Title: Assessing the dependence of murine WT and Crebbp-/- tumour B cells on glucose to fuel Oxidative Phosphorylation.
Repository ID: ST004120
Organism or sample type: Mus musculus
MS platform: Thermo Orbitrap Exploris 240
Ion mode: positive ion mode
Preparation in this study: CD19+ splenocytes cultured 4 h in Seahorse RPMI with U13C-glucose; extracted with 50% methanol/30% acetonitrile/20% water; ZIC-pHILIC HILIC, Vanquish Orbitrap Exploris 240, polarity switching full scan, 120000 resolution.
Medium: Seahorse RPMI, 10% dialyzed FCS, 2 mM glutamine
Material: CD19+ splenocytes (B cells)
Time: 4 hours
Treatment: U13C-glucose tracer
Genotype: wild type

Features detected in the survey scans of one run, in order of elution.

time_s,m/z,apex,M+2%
8,194.085,8.6e5,-
15,103.087,7.3e5,-
15,124.087,4.0e5,-
15,122.071,9.3e4,-
18,194.085,8.6e5,-
21,95.061,9.3e5,-
21,194.085,8.1e5,-
27,212.090,2.3e5,-
31,85.076,1.0e6,-
31,103.087,7.4e5,-
31,98.071,3.9e5,-
31,101.071,1.8e5,-
31,124.087,1.3e5,-
33,95.061,9.2e5,-
34,171.116,6.1e4,-
37,95.061,9.7e5,-
39,194.085,8.4e5,-
39,339.170,5.6e4,-
43,85.076,4.2e5,-
43,103.087,3.1e5,-
44,182.190,5.3e5,-
45,95.061,9.3e5,-
46,194.085,8.9e5,-
48,124.087,1.6e5,-
48,87.055,7.1e4,-
49,101.071,2.0e5,-
49,140.082,5.0e4,-
50,103.087,9.4e5,-
50,212.098,7.5e5,-
50,98.071,6.1e5,-
50,110.071,1.1e5,-
50,111.092,5.0e4,-
51,186.124,4.0e5,-
51,187.097,4.4e4,-
52,215.094,1.1e5,-
53,182.190,6.2e5,-
58,182.190,6.5e5,-
58,215.094,1.2e5,-
60,212.101,2.6e5,-
61,147.092,9.0e5,-
62,194.085,9.0e5,-
62,212.099,6.9e5,-
62,551.708,4.5e4,-
63,103.087,7.2e5,-
63,98.071,7.0e5,-
63,124.087,2.5e5,-
63,195.121,1.0e5,-
63,97.076,4.9e4,-
63,140.082,4.9e4,-
66,237.196,9.5e4,-
66,426.182,4.5e4,-
67,186.124,4.1e5,-
68,85.076,7.8e5,-
68,103.087,6.6e5,-
68,212.105,9.8e4,-
68,212.106,7.6e4,-
69,98.071,5.0e5,-
69,212.089,3.0e5,-
70,147.092,9.0e5,-
70,212.090,3.1e5,-
70,421.201,9.3e4,-
70,212.102,3.5e5,-
70,792.575,3.1e5,-
70,280.121,2.4e5,-
70,213.101,1.2e5,-
70,864.575,1.2e5,-
70,422.185,1.1e5,-
70,337.274,1.1e5,-
70,394.190,9.7e4,-
70,380.174,9.6e4,-
70,859.532,8.6e4,-
70,862.560,8.5e4,-
70,438.179,7.3e4,-
70,244.133,5.8e4,-
70,100.078,5.6e4,-
71,766.560,5.2e5,-
71,834.529,2.3e5,-
71,860.543,1.7e5,-
71,506.206,1.2e5,-
71,505.222,1.2e5,-
71,339.289,1.2e5,-
71,858.526,9.0e4,-
71,318.170,5.9e4,-
72,876.560,8.0e5,27
72,840.576,7.6e5,21
72,808.513,7.2e5,-
72,760.514,4.3e5,-
72,627.535,4.2e5,-
72,762.528,3.9e5,28
72,879.570,3.8e5,-
72,810.529,3.2e5,-
72,887.565,3.0e5,-
72,880.593,2.1e5,-
72,92.950,2.1e5,-
72,90.283,1.2e5,-
72,87.616,1.2e5,-
72,93.061,8.6e4,-
73,86.952,5.6e5,-
73,84.286,4.3e5,-
73,784.513,3.7e5,-
73,441.788,2.6e5,-
73,740.369,2.2e5,-
73,682.364,2.0e5,-
73,702.214,1.6e5,-
73,666.369,1.6e5,-
73,417.159,1.6e5,-
73,724.375,1.4e5,-
73,787.532,1.4e5,-
73,654.366,1.4e5,-
73,605.316,1.2e5,-
74,698.499,4.9e5,-
74,628.196,2.8e5,-
74,89.843,2.6e5,-
74,294.861,2.4e5,-
74,660.578,2.1e5,-
74,90.178,1.5e5,-
74,434.780,1.5e5,-
74,776.233,1.5e5,-
74,888.597,1.3e5,-
74,577.519,1.1e5,-
74,613.540,1.0e5,-
74,672.475,9.8e4,-
75,790.538,8.8e5,-
75,630.567,3.3e5,-
75,87.400,2.8e5,-
75,71.038,2.8e5,-
75,812.655,2.8e5,-
75,83.170,2.5e5,-
75,674.464,2.1e5,-
75,425.775,2.1e5,-
75,351.578,2.0e5,-
75,686.201,1.8e5,-
75,343.223,1.8e5,-
75,703.215,1.4e5,-
75,87.511,1.3e5,-
75,84.947,1.2e5,-
75,88.062,1.1e5,-
75,586.540,9.1e4,-
76,256.850,9.9e5,-
76,70.926,9.0e5,-
76,670.468,8.8e5,-
76,79.401,6.9e5,-
76,610.185,6.5e5,39
76,538.520,5.7e5,-
76,72.815,4.6e5,-
76,854.570,4.4e5,-
76,554.176,4.2e5,-
76,684.203,4.0e5,-
76,858.601,3.7e5,-
76,85.395,3.7e5,-
76,325.212,3.3e5,-
76,480.157,3.1e5,-
76,722.512,2.9e5,-
76,738.508,2.5e5,-
76,297.083,2.5e5,-
76,371.101,2.5e5,-
76,463.131,2.4e5,-
76,629.555,2.3e5,-
76,81.619,2.1e5,-
76,781.594,2.0e5,-
76,820.586,1.9e5,-
76,680.481,1.8e5,-
76,648.629,1.7e5,-
76,299.258,1.7e5,-
76,612.164,1.7e5,-
76,263.684,1.7e5,-
76,494.173,1.6e5,-
76,85.507,1.5e5,-
76,520.509,1.4e5,-
76,297.217,1.4e5,-
76,701.531,1.2e5,-
76,686.183,1.1e5,-
77,742.540,8.3e5,-
77,830.570,7.8e5,-
77,778.576,5.0e5,-
77,389.112,4.7e5,-
77,743.534,4.0e5,-
77,821.626,3.9e5,-
77,856.585,3.7e5,-
77,839.635,3.4e5,-
77,786.530,3.1e5,-
77,860.617,2.2e5,-
77,782.534,2.1e5,-
77,770.668,2.0e5,-
77,798.598,1.9e5,-
77,89.954,1.9e5,-
77,788.523,1.9e5,-
77,727.546,1.6e5,-
77,82.281,1.5e5,-
77,542.207,1.5e5,-
77,90.066,1.5e5,-
77,92.734,1.2e5,-
78,84.397,7.6e5,-
78,87.400,5.0e5,-
78,81.507,2.7e5,-
78,728.622,2.2e5,-
78,80.503,2.1e5,-
78,778.538,2.1e5,-
78,728.559,2.0e5,-
78,85.399,1.6e5,-
78,83.281,1.0e5,-
79,718.541,8.1e5,-
79,70.927,6.8e5,-
79,628.552,5.1e5,-
79,89.843,4.7e5,-
79,671.472,4.1e5,-
79,82.515,3.7e5,-
79,754.574,3.5e5,-
79,433.352,3.4e5,-
79,538.163,3.2e5,-
79,816.590,2.9e5,-
79,89.619,2.9e5,-
79,685.204,2.5e5,-
79,449.185,2.2e5,-
79,646.614,2.2e5,-
79,761.650,2.0e5,-
79,731.621,2.0e5,-
79,704.559,1.9e5,-
79,88.401,1.8e5,-
79,659.288,1.7e5,-
79,824.616,1.7e5,-
79,620.437,1.7e5,-
79,81.730,1.5e5,-
80,709.549,1.0e6,-
80,376.342,9.1e5,-
80,87.064,8.5e5,-
80,789.617,8.0e5,-
80,81.395,7.8e5,-
80,704.523,7.8e5,-
80,90.067,7.2e5,-
80,838.633,6.4e5,-
80,831.574,6.3e5,-
80,87.176,5.7e5,-
80,375.311,5.0e5,-
80,772.587,4.7e5,-
80,804.554,4.5e5,-
80,402.339,4.4e5,-
80,822.638,4.0e5,-
80,88.290,3.8e5,-
80,780.589,3.7e5,-
80,82.956,3.6e5,-
80,755.542,3.5e5,-
80,721.556,3.4e5,-
80,332.288,3.0e5,-
80,747.573,3.0e5,-
80,774.601,2.8e5,-
80,641.347,2.8e5,-
80,351.243,2.8e5,-
80,822.602,2.7e5,-
80,87.287,2.7e5,-
80,628.183,2.7e5,-
80,327.253,2.7e5,-
80,87.512,2.7e5,-
80,87.288,2.6e5,-
80,813.659,2.6e5,-
80,772.528,2.6e5,-
80,413.307,2.6e5,-
80,87.175,2.6e5,-
80,692.560,2.3e5,-
80,707.598,2.2e5,-
80,862.633,2.1e5,-
80,857.588,2.1e5,-
80,678.507,2.1e5,-
80,414.228,2.0e5,-
80,532.385,2.0e5,-
80,861.621,1.8e5,-
80,83.068,1.7e5,-
80,555.177,1.6e5,-
80,81.731,1.5e5,-
80,82.627,1.5e5,-
80,86.728,1.3e5,-
80,458.421,1.2e5,-
81,766.575,6.0e5,-
81,679.570,4.4e5,-
81,700.528,3.5e5,-
81,504.426,2.1e5,-
81,78.504,1.9e5,-
81,184.073,1.9e5,-
81,195.644,1.4e5,-
81,84.733,1.2e5,-
81,796.586,8.5e5,-
81,820.622,7.6e5,-
81,84.621,4.7e5,-
81,90.179,3.4e5,-
81,81.507,3.3e5,-
81,149.023,2.9e5,-
81,815.693,2.8e5,-
81,702.544,2.7e5,-
81,732.589,2.7e5,-
81,395.277,2.2e5,-
81,373.311,1.9e5,-
81,790.576,1.6e5,-
81,84.620,1.4e5,-
81,331.002,1.3e5,-
82,387.311,9.7e5,-
82,772.623,7.0e5,-
82,427.303,6.1e5,-
82,295.118,5.8e5,-
82,82.956,4.0e5,-
82,81.619,3.9e5,-
82,327.008,3.9e5,-
82,135.080,3.2e5,-
82,473.265,3.1e5,-
82,84.509,3.0e5,-
82,692.533,2.9e5,-
82,103.803,2.8e5,-
82,226.994,2.7e5,-
82,716.559,2.5e5,-
82,377.346,2.5e5,-
82,690.507,2.4e5,-
82,689.560,2.1e5,-
82,675.544,2.1e5,-
82,235.190,2.0e5,-
82,823.605,1.8e5,-
82,189.643,1.5e5,-
82,81.953,1.5e5,-
82,78.287,1.3e5,-
82,82.732,1.3e5,-
83,460.270,8.9e5,-
83,387.193,8.7e5,-
83,798.533,8.6e5,-
83,397.201,6.5e5,-
83,405.321,5.7e5,-
83,710.552,5.2e5,-
83,404.220,4.2e5,-
83,451.382,3.8e5,-
83,769.506,3.5e5,-
83,108.060,3.2e5,-
83,700.590,2.9e5,-
83,84.844,2.2e5,-
83,205.143,1.9e5,-
83,700.572,1.2e5,-
84,658.543,9.5e5,-
84,359.316,7.9e5,-
84,754.539,7.1e5,-
84,313.274,6.4e5,-
84,243.183,6.3e5,-
84,79.512,5.7e5,-
84,720.554,5.2e5,-
84,76.398,5.0e5,-
84,846.443,4.5e5,-
84,357.300,4.1e5,-
84,760.645,3.6e5,-
84,783.636,3.1e5,-
84,455.335,3.0e5,-
84,88.290,2.9e5,-
84,78.175,2.8e5,-
84,119.087,2.7e5,-
84,797.536,2.5e5,-
84,855.573,2.2e5,-
84,669.548,2.1e5,-
84,441.208,2.0e5,-
84,735.536,1.7e5,-
84,533.281,1.6e5,-
84,485.359,1.4e5,-
84,728.523,1.4e5,-
84,76.509,1.2e5,-
85,814.688,8.4e5,-
85,691.529,6.7e5,-
85,701.560,5.4e5,-
85,279.159,5.3e5,-
85,437.194,5.0e5,-
85,458.234,3.8e5,-
85,329.005,3.8e5,-
85,415.193,3.6e5,-
85,341.305,2.9e5,-
85,585.317,2.7e5,-
85,785.653,2.5e5,-
85,242.175,1.4e5,-
86,732.615,8.8e5,-
86,432.253,4.5e5,-
86,415.226,3.8e5,-
86,79.290,3.1e5,-
86,183.078,2.9e5,-
86,108.060,2.6e5,-
86,608.386,2.6e5,-
86,466.329,2.4e5,-
86,657.547,2.3e5,-
86,731.605,2.2e5,-
86,721.594,1.8e5,-
86,362.759,1.6e5,-
86,570.356,1.3e5,-
87,719.561,8.1e5,-
87,207.159,7.2e5,-
87,651.537,6.7e5,-
87,717.615,5.7e5,-
87,76.398,4.6e5,-
87,538.387,3.6e5,-
87,76.175,3.0e5,-
87,438.298,3.0e5,-
87,690.533,2.7e5,-
87,362.290,2.5e5,-
87,697.580,2.2e5,-
87,524.396,2.2e5,-
87,652.412,2.0e5,-
87,714.565,1.7e5,-
88,520.332,2.8e5,-
88,564.359,2.1e5,-
88,209.154,1.9e5,-
88,350.327,1.7e5,-
